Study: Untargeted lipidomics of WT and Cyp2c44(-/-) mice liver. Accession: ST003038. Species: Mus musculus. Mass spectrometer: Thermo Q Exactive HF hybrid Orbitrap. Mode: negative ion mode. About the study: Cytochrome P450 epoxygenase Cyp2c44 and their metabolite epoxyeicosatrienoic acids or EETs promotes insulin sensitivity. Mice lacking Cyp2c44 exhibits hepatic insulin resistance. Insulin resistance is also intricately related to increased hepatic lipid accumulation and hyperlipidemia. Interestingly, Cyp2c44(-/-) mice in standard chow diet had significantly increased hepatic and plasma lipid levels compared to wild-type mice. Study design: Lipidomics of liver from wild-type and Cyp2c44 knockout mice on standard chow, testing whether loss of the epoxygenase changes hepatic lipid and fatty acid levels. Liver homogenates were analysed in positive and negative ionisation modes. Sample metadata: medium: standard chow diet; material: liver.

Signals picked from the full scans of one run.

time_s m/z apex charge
578 815.8229 4.8e5 1
578 362.4952 3.3e5 2
578 1449.7674 3.2e5 1
578 362.7461 2.9e5 -
578 711.4774 2.8e5 2
578 817.8383 2.7e5 1
578 666.6408 2.7e5 1
578 1450.1948 2.6e5 1
578 362.5096 1.7e5 2
578 1371.9310 1.6e5 -
578 362.7605 1.5e5 -
579 698.6576 6.8e5 1
579 913.8969 4.8e5 1
579 737.4951 4.4e5 2
579 740.6751 2.7e5 1
579 1436.3622 1.9e5 -
579 649.6516 1.8e5 1
579 857.8345 1.5e5 1
579 300.9631 1.4e5 -
580 1502.0062 6.3e5 1
580 915.9144 5.9e5 1
580 901.8985 5.8e5 1
580 971.9406 3.9e5 1
580 677.6820 3.2e5 1
580 577.5927 2.3e5 1
580 931.9104 2.0e5 1
580 957.9236 1.9e5 1
580 1527.0172 1.6e5 1
580 927.9125 1.5e5 1
580 943.9017 1.4e5 1
580 717.7131 1.2e5 1
580 1029.9837 1.0e5 -
580 813.8078 9.8e4 -
582 873.8664 9.8e5 1
582 1437.9837 7.5e5 1
582 1463.9980 6.2e5 1
582 1411.9680 4.3e5 1
582 680.6567 3.0e5 1
582 790.5407 3.0e5 1
582 691.6979 2.7e5 1
582 829.8398 2.6e5 1
582 591.6088 1.5e5 1
582 767.5441 1.3e5 -
582 239.0600 9.7e4 -
582 1302.9628 9.4e4 -
583 1188.8610 1.3e5 2
584 725.9968 4.4e5 -
584 889.8588 3.4e5 1
584 887.8835 2.0e5 1
584 841.8399 1.6e5 1
584 1452.2073 1.2e5 1
584 363.2500 1.1e5 -
584 739.0041 1.1e5 -
584 705.7133 1.0e5 1
585 1399.9669 1.0e6 1
585 1504.0239 3.1e5 1
585 857.8713 3.0e5 1
585 943.9458 2.9e5 1
585 941.9295 2.1e5 1
585 859.8891 1.4e5 1
585 886.5536 1.4e5 -
585 1373.9496 1.3e5 -
585 959.9368 1.3e5 1
585 973.9561 1.2e5 1
586 766.5406 2.9e5 -
586 1467.0180 2.5e5 1
586 1441.0019 2.3e5 1
586 957.9629 2.1e5 1
586 955.9449 1.9e5 1
586 763.5125 1.8e5 1
586 1413.9818 1.8e5 1
586 830.5935 1.5e5 1
586 1013.9895 1.2e5 1
588 736.6836 4.1e5 -
588 915.9143 3.4e5 1
588 619.6400 2.2e5 1
588 633.6558 1.9e5 1
588 820.7425 1.4e5 1
588 974.8189 1.1e5 1
589 719.7294 1.2e5 1
590 1429.0010 9.9e5 1
590 713.4954 4.6e5 2
590 726.5023 3.1e5 2
590 947.7361 2.1e5 1
590 739.5107 1.9e5 2
590 700.4873 1.8e5 2
590 1164.8636 1.5e5 2
590 1177.8708 1.4e5 1
590 973.7519 1.1e5 -
590 733.7451 1.0e5 1
592 1401.9818 5.3e5 1
592 885.9022 4.1e5 1
592 738.6979 1.4e5 -
593 985.9938 9.8e4 1
594 1002.8511 4.4e5 1
594 661.6873 2.0e5 1
594 957.9610 1.6e5 1
594 752.7138 1.5e5 -
596 1403.9940 4.5e5 1
596 976.8349 4.1e5 1
596 701.4950 2.1e5 2
598 899.7362 9.7e4 1
599 1095.9067 1.9e5 1
599 927.9494 1.3e5 1
599 949.7513 1.2e5 1
600 990.8513 2.4e5 1
600 1069.8912 2.2e5 1
600 951.7656 1.1e5 1
601 928.8358 4.9e5 1
601 902.8202 4.0e5 1
601 954.8508 2.3e5 1
601 405.3017 1.7e5 1
601 675.7027 1.7e5 1
601 876.8047 1.1e5 -
601 1000.0087 9.6e4 1
602 1004.8667 5.1e5 1
604 1123.9380 1.3e5 1
604 927.7676 1.3e5 -
604 916.8357 1.1e5 1
605 901.7521 2.5e5 1
607 956.8665 5.7e5 1
607 1097.9229 3.3e5 1
607 703.7345 2.2e5 1
608 904.8358 1.5e6 1
608 717.7500 1.8e5 1
608 1111.9377 1.5e5 1
608 1012.0436 1.1e5 1
611 944.8665 1.4e5 1
611 903.7675 1.3e5 1
612 918.8511 3.2e5 1
613 1125.9544 1.2e5 1
614 958.8823 7.7e5 1
614 745.7818 2.0e5 1
614 1486.1674 1.6e5 1
615 759.7973 1.5e5 1
618 946.8824 1.8e5 1
619 1554.2303 1.8e5 1
620 960.8980 3.9e5 1
620 787.8290 2.1e5 1
621 801.8447 1.4e5 1
628 829.8760 1.7e5 1
629 843.8916 1.4e5 1
634 871.9229 1.3e5 1
635 851.5654 3.3e5 -
641 214.9695 3.3e5 -
641 913.9696 1.0e5 1
645 802.5622 8.6e5 1
645 828.5761 2.1e5 -
652 885.5517 6.0e5 -
652 830.5934 4.0e5 -
652 805.5811 2.4e5 -
652 827.5656 2.2e5 -
652 878.5934 2.0e5 1
652 852.5739 1.5e5 -
652 855.5966 1.4e5 -
652 887.5616 1.4e5 1
654 763.5130 4.8e5 -
654 789.5280 1.4e5 -
655 850.5621 6.4e5 -
659 886.5556 3.3e5 -
659 740.5241 1.0e5 -
660 762.5096 1.0e6 -
660 790.5407 6.1e5 1
660 766.5407 6.0e5 1
660 804.5768 5.2e5 -
660 826.5623 4.8e5 -
660 764.5227 3.3e5 1
660 788.5245 2.9e5 -
660 738.5096 2.4e5 1
661 854.5933 2.8e5 -
661 714.5094 1.6e5 -
663 831.5968 1.9e5 -
664 792.5424 1.1e5 1
668 742.5408 1.7e5 -
668 831.6617 1.1e5 1
669 832.6051 1.1e5 -
669 201.9764 1.0e5 -
695 212.9798 8.6e5 -
695 428.1887 1.2e5 -
700 283.1922 2.7e5 -
700 245.1035 2.6e5 -
700 201.8026 2.1e5 -
700 299.1874 1.1e5 -
700 313.1668 1.1e5 -
719 231.9321 5.3e5 -
719 243.0878 1.1e5 -
719 259.0827 1.1e5 -
722 273.0986 2.7e5 -
724 259.1191 2.9e5 1
726 248.9747 1.8e5 1
730 306.9203 2.4e5 -
730 374.9076 1.8e5 -
730 238.9323 1.6e5 -
730 442.8950 1.6e5 -
730 510.8823 1.5e5 -
730 578.8696 1.2e5 -
730 458.8689 1.0e5 -
730 526.8562 9.8e4 -
730 594.8433 9.5e4 -
731 588.8984 5.7e5 -
